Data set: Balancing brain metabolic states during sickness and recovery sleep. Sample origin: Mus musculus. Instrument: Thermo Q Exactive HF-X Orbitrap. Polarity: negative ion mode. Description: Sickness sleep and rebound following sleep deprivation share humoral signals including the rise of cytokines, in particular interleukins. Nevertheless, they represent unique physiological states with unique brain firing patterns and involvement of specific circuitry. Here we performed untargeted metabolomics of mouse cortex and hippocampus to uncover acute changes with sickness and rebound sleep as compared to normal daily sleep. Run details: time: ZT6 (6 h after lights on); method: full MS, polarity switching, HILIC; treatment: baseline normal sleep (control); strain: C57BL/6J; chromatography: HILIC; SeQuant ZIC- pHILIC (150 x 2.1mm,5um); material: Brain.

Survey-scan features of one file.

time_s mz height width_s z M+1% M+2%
11 94.9806 7.0e6 6 - - -
14 94.9806 7.8e6 9 - - -
14 91.0220 5.1e6 11 - - -
16 106.0410 4.1e6 11 1 6 -
17 101.0607 4.2e6 9 - - -
25 166.0541 8.3e6 3 - - -
25 91.0220 5.0e6 11 - - -
28 101.0607 4.4e6 23 - - -
28 121.0294 4.0e6 9 - - -
33 166.0542 8.5e6 10 - - -
33 94.9805 8.4e6 22 - - -
34 106.0410 5.1e6 5 - - -
36 121.0294 3.9e6 13 - - -
41 91.0220 4.9e6 13 - - -
43 116.9285 4.1e6 21 - - -
46 166.0542 8.7e6 5 - - -
46 101.0607 4.3e6 8 - - -
49 121.0294 4.0e6 11 - - -
50 157.1233 4.1e6 8 - - -
53 94.9806 8.3e6 7 - - -
53 101.0608 4.2e6 7 - - -
58 166.0543 9.1e6 11 - - -
60 101.0607 4.4e6 18 - - -
61 94.9806 8.3e6 11 - - -
61 121.0294 4.0e6 15 - - -
62 166.0542 9.5e6 20 - - -
62 91.0221 5.1e6 18 - - -
62 157.1233 4.2e6 16 - - -
70 91.0220 4.5e6 8 - - -
73 94.9805 8.4e6 26 - - -
74 91.0220 4.8e6 10 - - -
75 339.1997 8.8e6 9 1 20 4
75 392.9765 4.2e6 13 1 9 -
76 325.1841 1.7e7 10 1 20 4
76 311.1686 1.7e7 10 1 17 4
76 265.1478 1.1e7 8 1 11 4
76 333.2563 7.4e6 9 1 18 2
76 297.1528 5.5e6 9 1 19 4
78 281.2486 7.8e6 6 1 18 -
79 101.0607 4.3e6 18 - - -
82 157.1231 4.4e6 6 - - -
83 347.2101 5.6e6 8 2 47 -
84 695.4283 4.3e7 9 1 43 11
84 265.1478 6.4e6 14 - - -
86 283.2641 1.2e9 6 1 21 2
86 157.1233 6.3e6 13 - - -
86 311.2955 5.7e6 14 1 20 -
87 419.2931 1.7e7 14 1 27 4
88 255.2329 1.6e8 19 1 16 1
88 449.3036 1.3e7 13 1 25 5
88 70.8171 1.1e7 17 - - -
88 70.8175 9.6e6 13 - - -
88 283.2568 8.6e6 10 1 17 -
88 283.3033 5.5e6 17 1 16 -
88 435.2498 5.2e6 12 1 27 -
88 393.2777 4.3e6 18 1 24 32
90 357.3009 1.3e7 14 1 20 -
90 70.8169 1.0e7 9 - - -
90 413.1969 7.8e6 14 1 26 5
90 401.2906 5.4e6 14 1 28 -
90 283.2238 5.2e6 11 1 18 -
90 116.9284 5.0e6 12 - - -
90 283.3005 4.8e6 16 1 23 -
91 283.2734 7.3e6 16 1 19 -
91 283.2715 5.8e6 18 1 24 -
92 282.2804 1.4e8 19 1 14 2
92 279.1240 1.0e7 13 1 16 -
92 296.2593 4.1e6 17 1 28 -
92 143.1076 4.1e6 13 - - -
93 254.2489 8.8e6 8 1 22 -
95 106.0409 5.0e6 4 - - -
95 101.0606 4.0e6 7 - - -
106 166.0541 8.6e6 8 - - -
107 94.9805 8.6e6 19 - - -
108 101.0607 5.1e6 13 - - -
108 237.1244 4.8e6 29 1 13 -
108 87.0450 4.4e6 19 - - -
108 121.0294 4.3e6 9 - - -
110 91.0220 5.1e6 18 - - -
111 149.0008 1.2e7 4 1 3 -
111 116.9284 5.1e6 17 - - -
112 174.9565 5.7e6 9 - - -
115 75.0087 6.7e6 3 - - -
116 166.0542 1.8e7 19 1 5 4
117 116.9284 7.3e6 19 - - -
119 75.0086 2.1e8 4 1 3 -
122 91.0220 4.3e6 4 - - -
122 75.0138 3.9e6 6 - - -
123 101.0607 4.2e6 12 - - -
124 75.0038 4.9e6 6 - - -
126 75.0086 5.5e8 4 - - -
128 91.0220 4.8e6 10 - - -
128 101.0607 4.2e6 4 - - -
129 94.9805 6.8e6 6 - - -
130 75.0087 5.6e8 4 1 3 1
131 157.1232 4.3e6 25 - - -
132 75.0086 5.9e8 8 1 3 1
135 75.0087 5.8e8 4 - - -
136 75.0086 5.1e8 4 - - -
139 94.9805 7.0e6 10 - - -
139 75.0034 5.0e6 16 - - -
139 101.0607 3.9e6 4 - - -
140 149.0007 1.2e7 25 1 4 -
140 75.0140 4.8e6 6 - - -
141 91.0220 4.6e6 9 - - -
141 121.0293 4.1e6 6 - - -
142 75.0086 5.3e8 9 1 0 1
143 106.0409 9.1e6 4 - - -
143 101.0606 4.5e6 13 - - -
144 76.0119 1.3e7 13 - - -
145 75.0086 4.4e8 8 1 0 1
150 94.9805 8.5e6 4 - - -
151 106.0409 8.8e6 3 - - -
151 157.1232 3.9e6 15 - - -
153 75.0086 3.3e8 7 - - -
154 106.0409 1.1e7 5 - - -
154 101.0607 4.7e6 12 - - -
154 121.0293 4.0e6 10 - - -
156 94.9805 9.7e6 7 - - -
157 135.9449 4.1e6 9 - - -
158 75.0087 2.3e8 18 - - -
159 116.9284 4.7e6 9 - - -
159 121.0294 3.9e6 17 - - -
160 94.9805 9.9e6 5 - - -
161 106.0410 1.3e7 6 - - -
163 91.0220 4.7e6 26 - - -
165 106.0409 5.8e7 5 - - -
165 107.0362 7.2e6 5 1 4 -
165 83.0250 7.0e6 6 - - -
165 109.0406 6.0e6 5 - - -
165 91.0301 4.1e6 5 - - -
166 166.0542 1.0e7 24 - - -
166 135.9449 6.9e6 9 - - -
168 106.0410 2.3e7 7 - - -
171 166.0542 1.1e7 11 - - -
171 135.9450 8.6e6 6 - - -
172 106.0410 6.0e7 5 - - -
172 83.0250 1.0e7 6 - - -
174 94.9805 1.0e7 15 - - -
175 237.1243 1.2e7 8 1 12 -
175 135.9450 9.6e6 4 1 3 38
175 116.9284 5.6e6 17 - - -
175 87.0451 4.2e6 9 1 10 -
176 106.0409 7.6e7 6 1 5 -
176 94.9805 1.1e7 7 - - -
176 121.0294 8.3e6 6 1 8 2
176 107.0362 7.8e6 8 1 4 -
176 109.0406 6.3e6 7 1 5 -
176 91.0301 4.7e6 8 - - -
176 145.0518 4.4e6 8 - - -
176 82.0410 4.0e6 8 - - -
177 264.1369 3.3e7 3 1 12 -
177 321.1552 7.3e6 3 - - -
177 82.9541 6.8e6 4 - - -
177 123.0563 5.9e6 4 1 5 2
178 175.0723 2.2e7 4 1 6 4
180 94.9805 1.0e7 6 - - -
184 94.9805 1.1e7 9 - - -
186 166.0541 1.1e7 8 - - -
189 91.0220 4.2e6 5 - - -
193 166.0542 1.1e7 11 - - -
195 94.9805 1.1e7 9 - - -
202 106.0409 7.5e6 5 1 5 1
205 101.0607 4.2e6 25 - - -
207 94.9805 1.1e7 5 - - -
208 166.0542 1.1e7 14 - - -
208 91.0220 4.3e6 6 - - -
211 91.0220 4.2e6 9 - - -
220 94.9805 1.1e7 9 - - -
220 91.0220 4.4e6 15 - - -
220 157.1233 4.0e6 17 - - -
221 166.0542 1.2e7 14 - - -
226 101.0607 4.0e6 7 - - -
228 94.9806 1.1e7 7 - - -
235 94.9805 1.1e7 7 - - -
236 166.0542 1.2e7 11 - - -
237 101.0607 4.3e6 15 - - -
239 94.9805 1.2e7 13 - - -
243 166.0541 1.2e7 14 - - -
252 94.9805 1.2e7 5 - - -
258 101.0607 4.1e6 7 - - -
260 135.0662 5.0e6 6 - - -
264 135.0662 1.5e7 3 - - -
270 91.0220 4.5e6 23 - - -
270 101.0607 4.4e6 38 - - -
272 135.0661 8.6e7 7 1 8 -
272 87.0450 6.3e6 7 - - -
273 279.1254 7.9e6 7 - - -
276 135.0661 1.4e8 8 1 6 1
276 91.0220 4.3e6 8 - - -
277 279.1254 9.3e6 10 1 11 1
277 87.0450 8.0e6 15 1 4 -
277 157.1232 3.9e6 52 - - -
278 94.9805 1.2e7 7 - - -
278 116.9284 4.2e6 15 - - -
278 121.0293 4.1e6 5 - - -
279 135.0661 1.4e8 7 1 6 1
282 94.9805 1.2e7 6 - - -
283 106.0410 6.7e6 7 1 5 -
284 135.0663 7.8e7 5 - - -
285 94.9805 1.1e7 8 - - -
293 94.9805 1.2e7 11 - - -
294 166.0542 1.1e7 9 - - -
296 94.9805 1.2e7 5 - - -
296 135.0662 1.1e7 5 - - -
298 166.0542 1.1e7 9 - - -
299 91.0220 4.3e6 8 - - -
302 94.9805 1.2e7 8 - - -
306 94.9805 1.2e7 5 - - -
306 174.0987 1.1e7 6 - - -
308 94.9806 1.1e7 6 - - -
311 174.0987 1.7e7 10 - - -
312 101.0607 4.3e6 11 - - -
315 166.0542 1.2e7 11 - - -
316 91.0220 4.3e6 11 - - -
318 157.1233 4.2e6 41 - - -
318 121.0294 4.1e6 14 - - -
319 94.9806 1.2e7 6 - - -
325 91.0220 4.6e6 13 - - -
325 101.0607 4.2e6 9 - - -
331 101.0607 4.2e6 13 - - -
335 94.9805 1.2e7 8 - - -
341 101.0607 4.2e6 6 - - -
341 121.0294 4.0e6 15 - - -
342 166.0542 1.3e7 10 - - -
350 166.0542 1.3e7 9 - - -
350 101.0607 4.2e6 13 - - -
351 91.0220 4.7e6 5 - - -
352 94.9805 1.4e7 9 - - -
352 101.0607 4.3e6 3 - - -
353 137.1044 6.9e6 6 - - -
353 157.1233 4.3e6 24 - - -
354 94.9806 1.4e7 5 - - -
359 94.9805 1.5e7 7 - - -
359 137.1044 1.1e7 10 1 0 -
359 101.0607 4.3e6 11 - - -
361 94.9806 1.5e7 5 - - -
361 166.0542 1.4e7 15 - - -
365 94.9805 1.5e7 5 - - -
365 91.0220 5.0e6 17 - - -
366 94.9805 1.6e7 12 - - -
367 199.0376 1.3e7 16 - - -
373 166.0542 1.3e7 8 - - -
374 94.9805 1.7e7 6 - - -
374 101.0607 4.3e6 19 - - -
379 137.1044 9.8e6 11 - - -
382 166.0542 1.5e7 9 - - -
383 157.1232 4.4e6 75 - - -
383 121.0294 4.1e6 17 - - -
384 94.9805 1.9e7 11 - - -
384 199.0376 1.5e7 15 1 6 -
386 91.0220 5.4e6 19 - - -
386 154.0575 4.5e6 6 - - -
389 94.9806 1.8e7 5 - - -
392 94.9805 1.8e7 6 - - -
392 154.0575 5.6e6 9 - - -
392 91.0220 4.9e6 8 - - -
392 101.0607 4.2e6 16 - - -
400 96.9697 1.9e7 10 - - -
402 98.9667 8.7e6 11 - - -
406 96.9697 2.5e7 7 - - -
408 94.9805 1.7e7 10 - - -
410 96.9697 3.7e7 7 - - -
410 98.9667 1.5e7 10 - - -
410 134.8947 8.2e6 6 - - -
412 96.9697 3.9e7 3 - - -
418 96.9697 4.8e7 6 1 1 42
418 210.9315 4.4e6 20 - - -
419 208.9345 1.1e7 24 - - -
419 134.8946 9.3e6 16 - - -
419 246.0571 6.2e6 25 1 7 37
420 96.9697 5.4e7 7 1 1 38
422 91.0220 4.7e6 19 - - -
425 94.9805 1.8e7 9 - - -
426 122.0854 5.4e6 6 - - -
427 94.9806 1.9e7 5 - - -
430 94.9805 1.8e7 5 1 0 -
432 166.0542 1.3e7 9 1 6 1
433 91.0220 5.3e6 15 - - -
433 101.0607 4.2e6 20 - - -
434 94.9805 1.9e7 5 - - -
436 94.9806 1.9e7 5 - - -
442 166.0542 1.3e7 6 - - -
446 91.0220 5.5e6 18 - - -
446 116.9284 4.5e6 24 - - -
446 121.0294 4.1e6 5 - - -
447 94.9806 1.9e7 7 - - -
452 94.9805 2.0e7 19 - - -
456 194.9057 5.7e6 41 - - -
459 116.9284 4.3e6 23 - - -
462 91.0220 5.4e6 12 - - -
462 121.0294 4.0e6 15 - - -
462 93.0345 4.0e6 27 - - -
463 190.0937 1.6e7 9 - - -
463 182.0732 1.1e7 10 1 8 1
466 121.0294 4.1e6 17 - - -
467 94.9805 1.9e7 17 - - -
467 157.1232 4.5e6 92 - - -
467 101.0607 4.3e6 39 - - -
476 194.9057 6.8e6 44 - - -
476 116.9284 5.5e6 14 - - -
478 94.9805 1.9e7 7 - - -
478 91.0220 5.3e6 10 - - -
480 101.0607 4.0e6 7 - - -
481 94.9805 1.8e7 6 - - -
483 166.0542 1.2e7 11 - - -
483 91.0220 5.5e6 12 - - -
483 172.9578 4.4e6 15 - - -
483 101.0607 4.0e6 3 - - -
483 93.0345 3.9e6 11 - - -
485 94.9805 1.7e7 6 - - -
485 91.0220 5.3e6 8 - - -
487 116.9284 4.9e6 10 - - -
488 101.0607 4.3e6 32 - - -
488 121.0294 4.0e6 12 - - -
493 94.9806 1.7e7 5 - - -
494 166.0542 1.1e7 7 - - -
500 123.0613 4.8e6 5 - - -
503 123.0613 5.9e6 7 - - -
505 166.0542 9.1e6 37 - - -
508 93.0345 4.1e6 45 - - -
513 94.9805 2.0e7 8 - - -
513 124.0072 4.0e6 10 1 2 4
515 194.9057 6.8e6 39 - - -
515 172.9578 4.8e6 24 - - -
515 116.9284 4.6e6 9 - - -
518 94.9805 1.9e7 8 - - -
522 116.9284 4.0e6 10 - - -
525 91.0221 4.8e6 5 - - -
526 94.9805 1.6e7 8 - - -
530 94.9806 1.4e7 6 - - -
530 91.0220 5.2e6 7 - - -
535 80.9746 5.0e6 8 - - -
536 163.0733 4.0e6 22 - - -
538 80.9746 6.0e6 9 - - -
539 94.9805 1.3e7 9 - - -
540 152.0595 8.5e6 3 - - -
544 157.1233 4.5e6 15 - - -
545 152.0595 2.2e7 6 - - -
546 121.0294 4.0e6 22 - - -
547 174.9565 4.4e6 92 - - -
548 158.9519 7.4e6 24 - - -
548 78.9590 7.2e6 5 - - -
550 80.9746 4.2e7 5 - - -
550 162.9566 2.0e7 5 1 0 -
550 91.0220 5.7e6 10 - - -
553 78.9590 1.8e7 3 - - -
554 80.9746 9.9e7 5 1 0 1
554 286.8946 6.4e6 11 - - -
554 91.0220 5.8e6 6 - - -
555 162.9565 3.7e7 9 - - -
555 222.9233 1.3e7 16 - - -
555 180.8998 7.0e6 16 - - -
555 204.9127 5.4e6 14 - - -
555 157.1233 4.5e6 6 - - -
555 121.0293 4.1e6 9 - - -
555 93.0345 4.1e6 36 - - -
556 178.0540 2.4e7 5 - - -
556 78.9590 1.8e7 7 - - -
559 80.9746 1.0e8 10 - - -
559 94.9805 1.3e7 8 - - -
561 91.0220 5.8e6 9 - - -
561 101.0607 4.2e6 17 - - -
562 178.0540 6.0e7 7 1 2 1
562 80.9746 2.6e7 6 - - -
562 78.9590 5.5e6 9 - - -
563 137.0405 1.4e7 6 - - -
563 157.1232 4.6e6 16 - - -
566 94.9805 1.5e7 16 - - -
566 194.9057 4.3e6 6 - - -
566 236.9292 4.2e6 8 - - -
566 121.0294 4.0e6 7 - - -
572 194.9058 4.9e6 6 - - -
572 236.9293 4.2e6 6 - - -
573 91.0220 5.8e6 9 - - -
578 94.9805 1.3e7 6 - - -
579 194.9057 6.5e6 22 - - -
580 94.9805 1.3e7 6 - - -
580 116.9284 4.7e6 31 - - -
580 166.0542 4.2e6 40 - - -
585 247.0306 1.1e7 9 - - -
586 94.9805 1.2e7 22 - - -
589 121.0294 4.2e6 23 - - -
596 254.9131 4.4e6 6 - - -
598 96.9694 7.9e7 5 - - -
598 91.0220 5.5e6 7 - - -
599 196.8946 8.0e6 5 - - -
601 96.9694 1.4e8 8 1 0 1
601 78.9589 2.7e7 5 - - -
602 194.9463 7.4e7 11 1 0 2
602 176.9357 2.8e7 11 1 0 1
603 78.9589 2.9e7 8 - - -
603 292.9233 1.7e7 11 1 1 2
603 414.8457 1.6e7 11 1 4 3
603 512.8225 6.5e6 11 1 5 3
604 196.8946 9.6e6 15 - - -
604 94.9805 8.7e6 6 - - -
604 91.0220 5.8e6 11 - - -
605 157.1232 4.4e6 68 - - -
605 101.0606 4.4e6 33 - - -
